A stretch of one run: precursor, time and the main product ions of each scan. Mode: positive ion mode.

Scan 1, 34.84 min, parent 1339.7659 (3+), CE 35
mass | Relative (%)
488.976 | 6
652.028 | 13
653.086 | 5
765.027 | 8
766.066 | 5
767.105 | 2
1044.229 | 5
1045.252 | 2
1083.951 | 3
1121.920 | 5
1199.332 | 5
1209.186 | 2
1353.566 | 4
1403.244 | 7
1404.048 | 9
1476.593 | 28
1477.203 | 43
1477.846 | 13
1478.729 | 2
1577.421 | 3
1625.355 | 52
1626.080 | 100
1681.828 | 4
1682.681 | 11
1763.460 | 2

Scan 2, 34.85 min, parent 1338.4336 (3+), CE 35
mass | Relative (%)
488.912 | 6
652.158 | 9
765.082 | 13
1044.183 | 2
1045.005 | 3
1121.640 | 6
1198.959 | 8
1307.994 | 2
1353.566 | 6
1354.266 | 4
1403.219 | 12
1476.603 | 60
1477.355 | 5
1533.626 | 3
1616.748 | 3
1624.829 | 18
1625.449 | 100
1626.652 | 5
1681.269 | 2
1682.022 | 7
1763.047 | 2

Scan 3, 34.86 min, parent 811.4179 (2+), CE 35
mass | Relative (%)
308.244 | 2
456.188 | 2
665.972 | 11
666.819 | 2
679.862 | 26
680.575 | 27
681.482 | 2
722.369 | 6
723.100 | 8
727.663 | 4
728.569 | 2
736.570 | 100
737.471 | 19
780.369 | 2
788.045 | 16
788.997 | 5
793.234 | 6
794.060 | 4
801.723 | 8
994.499 | 4
1065.497 | 7
1066.521 | 5
1164.563 | 15
1165.567 | 8
1166.683 | 3
1221.545 | 7
1222.654 | 5

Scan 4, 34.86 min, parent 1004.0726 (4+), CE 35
mass | Relative (%)
488.987 | 11
652.108 | 10
765.180 | 32
766.373 | 6
902.589 | 9
925.927 | 4
935.874 | 9
973.135 | 4
984.535 | 54
985.166 | 12
986.079 | 6
990.786 | 18
1044.315 | 7
1064.412 | 32
1065.204 | 4
1083.713 | 100
1084.441 | 21
1085.671 | 4
1086.375 | 4
1113.760 | 6
1117.957 | 4
1119.349 | 5
1121.424 | 55
1170.015 | 4
1175.633 | 25
1176.611 | 9
1198.599 | 12
1199.495 | 9

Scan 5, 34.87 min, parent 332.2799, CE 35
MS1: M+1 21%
mass | Relative (%)
268.360 | 3
296.284 | 7
314.194 | 100

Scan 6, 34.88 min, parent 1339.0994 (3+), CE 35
mass | Relative (%)
488.968 | 5
651.420 | 2
652.042 | 10
765.122 | 8
766.065 | 4
991.070 | 3
1044.208 | 8
1121.630 | 9
1169.449 | 2
1198.835 | 5
1308.208 | 3
1353.728 | 10
1403.235 | 17
1476.578 | 90
1477.398 | 14
1576.840 | 4
1616.073 | 4
1624.888 | 48
1625.542 | 100
1626.970 | 5
1628.007 | 5
1681.818 | 13
1763.571 | 3
1981.255 | 3

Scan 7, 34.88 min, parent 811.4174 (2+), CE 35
mass | Relative (%)
308.180 | 4
439.139 | 3
456.266 | 3
538.477 | 3
665.904 | 12
666.513 | 14
679.846 | 52
680.562 | 42
681.438 | 5
722.682 | 17
723.659 | 4
727.603 | 3
736.354 | 94
737.116 | 100
787.904 | 19
788.595 | 17
793.225 | 11
794.093 | 8
801.725 | 10
994.503 | 7
995.553 | 3
1065.547 | 13
1066.556 | 7
1164.564 | 27
1165.576 | 16
1166.642 | 5
1221.576 | 10
1222.603 | 7

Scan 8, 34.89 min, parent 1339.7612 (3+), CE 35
mass | Relative (%)
489.059 | 4
651.996 | 11
653.192 | 3
765.146 | 9
766.096 | 3
1044.121 | 5
1084.145 | 2
1121.769 | 7
1198.941 | 2
1403.124 | 6
1404.001 | 3
1476.595 | 23
1477.408 | 34
1624.833 | 10
1625.832 | 100
1682.171 | 9
1763.759 | 2

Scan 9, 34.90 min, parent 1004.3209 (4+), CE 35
mass | Relative (%)
636.218 | 5
640.978 | 8
764.710 | 19
765.386 | 11
775.226 | 7
808.293 | 9
832.631 | 9
867.651 | 15
910.806 | 6
935.642 | 31
957.730 | 8
958.777 | 9
981.484 | 6
984.455 | 19
988.272 | 17
1064.771 | 11
1083.585 | 100
1114.349 | 5
1118.430 | 5
1121.299 | 22
1175.961 | 17
1198.600 | 7
1269.127 | 14
1293.521 | 5
1316.761 | 10
1353.820 | 10
1476.570 | 6
1945.333 | 6

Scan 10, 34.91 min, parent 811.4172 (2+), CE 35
mass | Relative (%)
308.226 | 3
666.172 | 13
666.915 | 2
671.527 | 2
679.832 | 28
680.519 | 33
681.459 | 2
722.648 | 13
723.508 | 3
727.607 | 5
736.614 | 100
737.502 | 24
787.869 | 9
788.583 | 12
793.214 | 7
794.070 | 4
801.806 | 7
994.487 | 3
995.551 | 2
1065.544 | 8
1066.550 | 3
1164.565 | 16
1165.581 | 10
1166.643 | 4
1221.612 | 7
1222.578 | 4

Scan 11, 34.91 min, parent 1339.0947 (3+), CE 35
mass | Relative (%)
488.957 | 3
652.004 | 15
653.149 | 2
765.102 | 7
1044.134 | 3
1084.102 | 4
1170.513 | 4
1175.908 | 3
1192.665 | 2
1199.031 | 2
1308.343 | 3
1353.656 | 4
1402.930 | 10
1403.695 | 5
1418.793 | 2
1476.601 | 54
1477.349 | 20
1616.184 | 6
1625.359 | 100
1626.753 | 5
1682.080 | 8

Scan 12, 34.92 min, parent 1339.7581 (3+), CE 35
mass | Relative (%)
489.078 | 4
652.053 | 9
653.098 | 4
764.972 | 7
766.095 | 3
1044.101 | 4
1045.191 | 2
1121.815 | 5
1198.983 | 2
1199.748 | 2
1354.476 | 2
1403.210 | 5
1403.991 | 5
1476.983 | 52
1477.932 | 6
1625.001 | 8
1625.910 | 100
1681.853 | 3
1682.676 | 7

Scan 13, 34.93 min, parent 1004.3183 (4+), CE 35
mass | Relative (%)
489.115 | 11
517.822 | 4
652.023 | 17
765.173 | 24
837.761 | 9
842.595 | 4
935.579 | 5
944.260 | 6
984.626 | 26
989.125 | 4
990.964 | 7
1044.112 | 4
1061.649 | 3
1064.286 | 24
1083.805 | 100
1084.621 | 15
1085.441 | 6
1114.120 | 8
1121.555 | 42
1122.431 | 5
1175.884 | 10
1198.919 | 18
1209.227 | 6
1307.970 | 3
1353.795 | 5
1476.784 | 4
1533.724 | 4
1981.025 | 3

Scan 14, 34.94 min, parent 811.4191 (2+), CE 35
mass | Relative (%)
308.253 | 3
456.245 | 2
665.745 | 7
666.555 | 8
680.056 | 48
680.997 | 11
722.655 | 14
723.602 | 3
727.726 | 4
736.580 | 100
737.491 | 19
788.112 | 18
789.082 | 5
792.894 | 3
793.587 | 8
801.695 | 7
994.499 | 3
1065.449 | 7
1066.559 | 4
1164.565 | 16
1165.542 | 11
1166.572 | 4
1221.497 | 7
1222.568 | 4

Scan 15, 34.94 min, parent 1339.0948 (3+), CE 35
mass | Relative (%)
488.967 | 3
652.075 | 12
652.958 | 2
765.038 | 7
1044.243 | 4
1045.127 | 3
1083.759 | 4
1199.190 | 6
1309.525 | 2
1353.203 | 4
1353.911 | 7
1403.062 | 7
1403.946 | 8
1476.175 | 5
1476.979 | 49
1625.339 | 100
1626.627 | 7
1681.733 | 7
1980.268 | 3
1981.363 | 2

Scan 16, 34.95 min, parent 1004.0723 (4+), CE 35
mass | Relative (%)
488.926 | 11
629.873 | 4
652.123 | 8
765.053 | 39
809.367 | 11
902.746 | 11
935.580 | 12
944.167 | 4
982.511 | 4
984.743 | 54
986.095 | 5
990.803 | 4
1045.007 | 5
1064.219 | 17
1065.317 | 5
1083.866 | 100
1084.934 | 15
1113.618 | 5
1121.511 | 46
1122.551 | 7
1170.645 | 5
1175.952 | 24
1198.766 | 11
1199.671 | 5
1209.468 | 6
1210.181 | 6
1231.230 | 5
1353.682 | 12

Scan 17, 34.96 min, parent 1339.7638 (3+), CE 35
mass | Relative (%)
488.993 | 5
652.039 | 13
653.034 | 3
765.142 | 7
766.190 | 2
1044.205 | 5
1083.940 | 3
1121.794 | 6
1199.143 | 2
1402.978 | 2
1403.675 | 5
1404.346 | 2
1476.976 | 48
1477.812 | 7
1624.945 | 11
1625.884 | 100
1681.795 | 3
1682.581 | 7
1763.795 | 2

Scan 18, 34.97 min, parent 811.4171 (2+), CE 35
mass | Relative (%)
308.170 | 3
456.349 | 2
666.067 | 14
666.963 | 3
679.829 | 30
680.531 | 23
681.559 | 2
722.353 | 7
723.011 | 7
723.637 | 2
727.780 | 3
736.600 | 100
737.497 | 19
788.113 | 17
788.920 | 4
793.172 | 6
794.045 | 5
801.729 | 6
994.386 | 5
1065.466 | 7
1066.542 | 4
1164.545 | 16
1165.536 | 9
1166.540 | 3
1221.562 | 6
1222.582 | 4

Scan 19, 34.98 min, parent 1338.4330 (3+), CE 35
mass | Relative (%)
488.940 | 6
652.262 | 15
765.220 | 9
766.289 | 3
931.151 | 3
1044.157 | 6
1064.681 | 5
1084.203 | 5
1121.475 | 4
1198.720 | 2
1248.691 | 3
1308.800 | 7
1353.847 | 4
1403.330 | 20
1476.556 | 59
1477.415 | 22
1533.295 | 2
1576.957 | 4
1624.923 | 35
1625.596 | 100
1626.571 | 3
1627.409 | 2
1628.736 | 3
1681.771 | 7
1682.374 | 6

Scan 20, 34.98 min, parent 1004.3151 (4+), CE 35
mass | Relative (%)
489.227 | 4
652.258 | 11
653.014 | 3
747.373 | 2
750.751 | 4
765.193 | 31
883.930 | 4
910.259 | 4
935.931 | 3
980.959 | 2
984.632 | 26
985.751 | 3
986.932 | 6
990.704 | 8
1044.259 | 3
1045.024 | 3
1061.962 | 3
1063.942 | 10
1064.961 | 5
1083.784 | 100
1085.167 | 4
1121.630 | 28
1122.469 | 3
1176.095 | 14
1198.773 | 12
1209.002 | 3
1353.200 | 3
1399.384 | 4

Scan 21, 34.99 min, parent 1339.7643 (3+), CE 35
mass | Relative (%)
489.009 | 5
652.004 | 8
652.965 | 4
765.127 | 9
766.064 | 4
1044.167 | 3
1045.072 | 2
1084.129 | 2
1121.943 | 5
1199.267 | 3
1403.033 | 6
1403.839 | 6
1476.509 | 20
1477.393 | 41
1533.777 | 3
1624.866 | 5
1625.848 | 100
1682.202 | 8

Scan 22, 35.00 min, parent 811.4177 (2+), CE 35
mass | Relative (%)
308.229 | 2
666.172 | 16
671.126 | 2
679.812 | 25
680.544 | 32
722.378 | 8
723.065 | 9
727.632 | 3
728.759 | 2
736.599 | 100
737.543 | 22
787.849 | 12
788.598 | 13
793.217 | 8
794.148 | 5
801.803 | 8
994.480 | 5
1065.545 | 7
1066.582 | 3
1164.567 | 16
1165.542 | 11
1166.620 | 5
1221.538 | 8
1222.653 | 5

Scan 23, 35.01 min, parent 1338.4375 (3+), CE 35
mass | Relative (%)
489.077 | 4
652.198 | 8
703.455 | 2
765.046 | 9
765.963 | 2
1045.000 | 3
1121.723 | 7
1198.720 | 7
1199.380 | 3
1209.440 | 3
1308.953 | 4
1353.536 | 2
1403.139 | 15
1476.634 | 48
1477.474 | 7
1533.464 | 3
1616.326 | 2
1625.301 | 100
1626.246 | 10
1681.539 | 6
1682.318 | 8

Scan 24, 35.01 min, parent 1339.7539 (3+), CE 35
mass | Relative (%)
489.049 | 7
652.045 | 15
653.105 | 4
765.162 | 12
766.169 | 4
1044.042 | 4
1045.141 | 5
1084.275 | 3
1121.880 | 6
1198.942 | 3
1199.684 | 2
1210.304 | 2
1308.151 | 2
1309.201 | 3
1353.524 | 4
1354.460 | 3
1403.433 | 14
1476.582 | 30
1477.334 | 40
1478.174 | 9
1533.563 | 5
1616.794 | 2
1625.345 | 52
1626.082 | 100
1627.174 | 2
1681.728 | 5
1682.357 | 10

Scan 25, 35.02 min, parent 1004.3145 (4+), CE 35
mass | Relative (%)
489.108 | 10
651.892 | 17
765.118 | 24
793.880 | 4
902.741 | 11
984.838 | 72
985.871 | 6
1044.107 | 11
1062.385 | 8
1064.127 | 12
1064.885 | 5
1083.822 | 100
1084.733 | 6
1085.706 | 4
1113.819 | 6
1114.526 | 4
1121.519 | 48
1122.420 | 8
1133.046 | 5
1170.215 | 7
1175.824 | 26
1198.923 | 17
1213.440 | 8
1248.562 | 4
1270.552 | 4
1308.494 | 9
1353.540 | 12
1392.152 | 4

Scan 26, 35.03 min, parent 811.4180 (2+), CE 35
mass | Relative (%)
308.169 | 2
439.245 | 2
456.114 | 2
538.334 | 2
665.895 | 8
666.519 | 5
679.838 | 30
680.576 | 24
681.461 | 2
722.391 | 9
723.059 | 10
727.654 | 4
736.570 | 100
737.607 | 22
788.192 | 20
789.049 | 4
793.108 | 8
794.146 | 3
801.782 | 7
994.505 | 4
1065.547 | 7
1066.516 | 4
1164.565 | 17
1165.607 | 9
1166.631 | 3
1221.558 | 6
1222.532 | 4
1223.725 | 2

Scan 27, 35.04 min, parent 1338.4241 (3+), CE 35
mass | Relative (%)
489.183 | 9
652.004 | 17
653.026 | 7
765.141 | 17
766.162 | 3
991.033 | 2
1044.160 | 9
1062.065 | 3
1064.506 | 2
1084.018 | 7
1121.850 | 5
1170.787 | 2
1199.049 | 7
1209.248 | 3
1308.317 | 8
1353.529 | 5
1403.149 | 14
1404.042 | 2
1476.595 | 54
1477.266 | 53
1478.416 | 3
1533.724 | 3
1616.892 | 2
1625.259 | 100
1625.931 | 98
1627.290 | 4
1681.649 | 4
1682.300 | 21

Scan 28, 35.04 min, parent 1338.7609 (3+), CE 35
mass | Relative (%)
1062.524 | 12
1203.722 | 12
1221.487 | 14
1403.279 | 50
1418.143 | 100
1477.079 | 44
1980.932 | 44

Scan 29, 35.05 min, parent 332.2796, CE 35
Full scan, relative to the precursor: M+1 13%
mass | Relative (%)
251.313 | 3
268.284 | 14
296.267 | 34
314.200 | 100

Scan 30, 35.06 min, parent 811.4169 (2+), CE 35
mass | Relative (%)
665.778 | 8
666.480 | 9
680.065 | 51
681.022 | 11
722.594 | 12
723.549 | 4
727.719 | 4
728.690 | 3
736.578 | 100
737.495 | 21
788.096 | 18
788.994 | 5
793.292 | 8
794.196 | 4
801.652 | 7
994.488 | 4
1065.524 | 8
1066.522 | 4
1164.533 | 17
1165.516 | 8
1166.643 | 4
1221.593 | 7
1222.650 | 4

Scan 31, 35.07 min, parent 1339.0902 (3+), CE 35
mass | Relative (%)
489.164 | 3
652.022 | 17
653.269 | 4
765.139 | 12
766.217 | 5
1044.140 | 6
1045.115 | 4
1121.467 | 7
1199.296 | 3
1308.266 | 4
1353.534 | 4
1354.218 | 2
1403.350 | 6
1404.035 | 2
1476.692 | 80
1477.466 | 10
1533.499 | 3
1625.241 | 100
1625.996 | 21
1673.185 | 2
1681.396 | 4
1682.003 | 14
1828.589 | 2

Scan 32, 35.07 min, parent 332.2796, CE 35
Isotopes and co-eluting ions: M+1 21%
mass | Relative (%)
251.271 | 4
268.305 | 13
296.251 | 37
314.210 | 100

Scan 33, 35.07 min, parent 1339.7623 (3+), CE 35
mass | Relative (%)
488.956 | 3
652.035 | 11
653.169 | 4
765.098 | 6
766.065 | 3
1044.152 | 3
1045.133 | 2
1121.806 | 5
1199.227 | 4
1403.374 | 8
1404.142 | 3
1476.555 | 19
1477.315 | 35
1533.696 | 3
1616.831 | 2
1624.713 | 4
1625.858 | 100
1681.727 | 2
1682.517 | 6

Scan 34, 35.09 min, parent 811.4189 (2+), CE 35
mass | Relative (%)
308.174 | 4
456.206 | 3
666.038 | 17
666.986 | 5
680.089 | 63
680.985 | 12
714.128 | 3
722.654 | 22
723.607 | 5
727.326 | 4
728.174 | 5
736.342 | 100
737.056 | 73
737.934 | 3
788.140 | 27
789.058 | 6
792.830 | 3
793.507 | 9
794.466 | 3
801.655 | 10
994.396 | 5
1065.464 | 11
1066.486 | 5
1164.579 | 27
1165.579 | 13
1166.731 | 4
1221.573 | 10
1222.536 | 6

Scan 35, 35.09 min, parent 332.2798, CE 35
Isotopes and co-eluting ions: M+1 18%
mass | Relative (%)
251.214 | 4
296.238 | 40
314.177 | 100

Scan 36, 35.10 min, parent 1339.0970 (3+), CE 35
mass | Relative (%)
489.047 | 6
652.056 | 12
765.176 | 8
766.226 | 2
1044.161 | 5
1045.099 | 4
1121.780 | 6
1308.151 | 2
1353.620 | 2
1403.079 | 12
1476.285 | 22
1476.902 | 39
1616.374 | 3
1625.267 | 100
1625.922 | 27
1627.193 | 4
1630.744 | 3
1681.849 | 6

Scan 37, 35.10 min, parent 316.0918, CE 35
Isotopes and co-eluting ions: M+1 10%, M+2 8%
mass | Relative (%)
109.059 | 11
146.988 | 16
151.141 | 14
157.169 | 10
159.196 | 13
174.939 | 14
183.191 | 8
187.121 | 13
207.150 | 21
213.065 | 30
220.849 | 15
232.195 | 29
240.172 | 11
243.122 | 25
247.073 | 22
254.781 | 11
260.991 | 37
268.145 | 30
273.187 | 100
275.096 | 76
279.168 | 62
280.236 | 45
286.064 | 20
287.259 | 26
295.296 | 40
300.880 | 25
308.805 | 42
312.388 | 33

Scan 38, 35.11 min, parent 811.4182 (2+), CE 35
mass | Relative (%)
308.209 | 2
665.863 | 8
666.496 | 6
671.362 | 2
679.798 | 24
680.529 | 33
681.471 | 3
722.364 | 7
723.108 | 8
727.705 | 5
728.559 | 2
736.581 | 100
737.444 | 21
787.872 | 9
788.606 | 12
793.226 | 8
794.020 | 5
801.750 | 6
994.422 | 4
995.521 | 2
1065.474 | 7
1066.480 | 4
1164.483 | 16
1165.516 | 11
1166.582 | 3
1221.542 | 6
1222.552 | 5

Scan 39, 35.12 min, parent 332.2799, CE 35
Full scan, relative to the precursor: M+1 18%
mass | Relative (%)
251.245 | 5
268.301 | 19
296.260 | 40
314.162 | 100

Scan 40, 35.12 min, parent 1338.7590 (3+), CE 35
mass | Relative (%)
489.104 | 4
490.186 | 4
652.212 | 8
653.051 | 6
765.327 | 6
876.515 | 3
1026.389 | 3
1044.240 | 3
1084.221 | 4
1121.797 | 12
1308.159 | 2
1309.230 | 5
1353.247 | 6
1354.236 | 13
1402.721 | 4
1403.411 | 6
1476.739 | 46
1477.547 | 16
1533.227 | 5
1581.425 | 2
1616.153 | 3
1625.000 | 26
1625.643 | 100
1626.346 | 8
1681.993 | 7
1682.618 | 3
1684.174 | 3
1981.099 | 4

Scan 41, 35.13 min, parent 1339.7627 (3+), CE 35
mass | Relative (%)
488.997 | 4
652.109 | 14
653.223 | 2
765.047 | 9
766.103 | 3
1044.213 | 3
1044.966 | 3
1084.083 | 2
1121.746 | 3
1199.029 | 2
1199.719 | 2
1353.938 | 2
1403.072 | 4
1403.801 | 6
1476.616 | 24
1477.408 | 40
1624.866 | 8
1625.834 | 100
1682.289 | 9
1763.973 | 2

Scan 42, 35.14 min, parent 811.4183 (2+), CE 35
mass | Relative (%)
308.249 | 2
456.167 | 2
665.830 | 5
666.593 | 8
671.136 | 2
680.099 | 50
681.023 | 7
722.380 | 7
723.130 | 11
727.635 | 4
728.453 | 4
736.600 | 100
737.498 | 22
788.146 | 17
789.082 | 4
793.253 | 4
794.161 | 4
801.674 | 7
994.481 | 4
995.553 | 3
1065.568 | 8
1066.509 | 5
1164.546 | 17
1165.556 | 11
1166.510 | 3
1221.565 | 7
1222.587 | 4
1223.576 | 2

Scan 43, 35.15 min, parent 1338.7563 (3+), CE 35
mass | Relative (%)
489.195 | 3
651.921 | 7
653.390 | 2
765.232 | 9
766.239 | 4
1121.607 | 7
1199.204 | 6
1308.469 | 4
1353.727 | 6
1403.464 | 18
1476.658 | 45
1477.349 | 18
1478.467 | 3
1576.668 | 7
1625.248 | 100
1626.052 | 26
1628.012 | 2
1681.789 | 6
1682.606 | 3
1683.510 | 2
1850.999 | 2

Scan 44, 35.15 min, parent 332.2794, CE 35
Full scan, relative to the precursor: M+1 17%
mass | Relative (%)
250.767 | 2
268.151 | 15
296.235 | 43
314.220 | 100

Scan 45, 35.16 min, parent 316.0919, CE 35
mass | Relative (%)
114.024 | 17
116.089 | 19
129.968 | 15
177.094 | 17
199.215 | 40
204.103 | 24
212.253 | 11
223.197 | 10
239.202 | 12
243.195 | 25
257.168 | 17
258.273 | 14
259.096 | 18
261.007 | 38
262.977 | 16
265.129 | 30
270.238 | 10
272.153 | 30
274.915 | 55
280.150 | 19
282.979 | 19
283.997 | 13
286.280 | 11
290.011 | 11
297.371 | 40
298.230 | 100
301.045 | 34
308.199 | 10

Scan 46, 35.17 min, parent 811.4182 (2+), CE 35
mass | Relative (%)
308.208 | 3
666.059 | 10
667.051 | 2
680.061 | 46
680.995 | 10
722.592 | 12
723.558 | 3
727.851 | 4
736.596 | 100
737.561 | 14
788.098 | 20
788.987 | 4
792.896 | 2
793.642 | 9
801.577 | 6
994.378 | 2
1065.486 | 7
1066.589 | 3
1164.564 | 15
1165.526 | 9
1166.503 | 3
1221.566 | 5
1222.637 | 4

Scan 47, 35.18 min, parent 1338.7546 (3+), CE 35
mass | Relative (%)
489.029 | 9
652.159 | 14
765.067 | 10
1044.327 | 9
1045.352 | 3
1121.269 | 4
1198.556 | 8
1199.360 | 2
1308.400 | 3
1309.476 | 2
1402.892 | 10
1403.543 | 4
1476.904 | 91
1510.195 | 2
1524.381 | 2
1533.115 | 3
1625.277 | 100
1626.098 | 16
1628.811 | 5
1681.859 | 3
1763.416 | 7
1979.766 | 4
1981.041 | 3

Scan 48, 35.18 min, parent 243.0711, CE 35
mass | Relative (%)
77.008 | 16
88.032 | 2
94.930 | 3
117.074 | 2
121.161 | 4
129.022 | 3
131.150 | 4
132.961 | 5
155.030 | 2
158.016 | 3
161.051 | 3
165.101 | 7
179.153 | 2
195.003 | 3
197.041 | 6
198.178 | 3
199.093 | 5
201.113 | 3
202.051 | 66
211.243 | 4
214.013 | 3
215.069 | 8
215.999 | 3
221.865 | 37
225.147 | 72
226.186 | 3
234.115 | 8
235.252 | 100

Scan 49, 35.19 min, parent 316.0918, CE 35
mass | Relative (%)
114.024 | 15
161.021 | 7
185.229 | 23
187.994 | 15
224.102 | 8
241.291 | 7
242.170 | 11
243.835 | 30
257.274 | 8
258.248 | 21
260.986 | 51
264.930 | 7
270.196 | 7
273.219 | 59
274.234 | 31
275.053 | 16
278.136 | 19
279.085 | 41
280.132 | 11
286.110 | 16
287.001 | 18
288.052 | 43
292.097 | 7
297.307 | 100
298.319 | 90
300.160 | 9
307.720 | 26
309.131 | 9

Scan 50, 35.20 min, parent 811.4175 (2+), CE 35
mass | Relative (%)
456.216 | 3
665.896 | 7
666.674 | 7
679.794 | 25
680.490 | 26
681.457 | 3
722.676 | 13
723.765 | 3
727.698 | 4
736.577 | 100
737.568 | 14
787.848 | 10
788.536 | 11
793.177 | 5
793.948 | 4
801.792 | 8
994.482 | 4
1065.517 | 5
1066.569 | 4
1164.581 | 18
1165.538 | 9
1166.503 | 3
1221.606 | 6
1222.619 | 4

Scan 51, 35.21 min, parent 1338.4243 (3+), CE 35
mass | Relative (%)
489.086 | 4
651.540 | 2
652.177 | 19
764.863 | 10
765.957 | 6
990.527 | 3
1044.211 | 9
1045.304 | 3
1062.285 | 3
1064.186 | 3
1083.906 | 4
1121.274 | 7
1175.940 | 2
1308.305 | 3
1353.496 | 7
1354.254 | 3
1403.128 | 8
1403.799 | 8
1476.125 | 11
1476.748 | 84
1477.545 | 10
1616.513 | 8
1625.363 | 100
1626.071 | 21
1627.875 | 3
1681.892 | 11
1682.604 | 3
1980.214 | 5

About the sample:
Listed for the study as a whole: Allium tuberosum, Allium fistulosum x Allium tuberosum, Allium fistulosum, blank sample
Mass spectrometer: LTQ-FT (Thermo Fisher Scientific)
Sample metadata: cultivar: Kinumidori; organism: Allium tuberosum; tissue: leaf
Study: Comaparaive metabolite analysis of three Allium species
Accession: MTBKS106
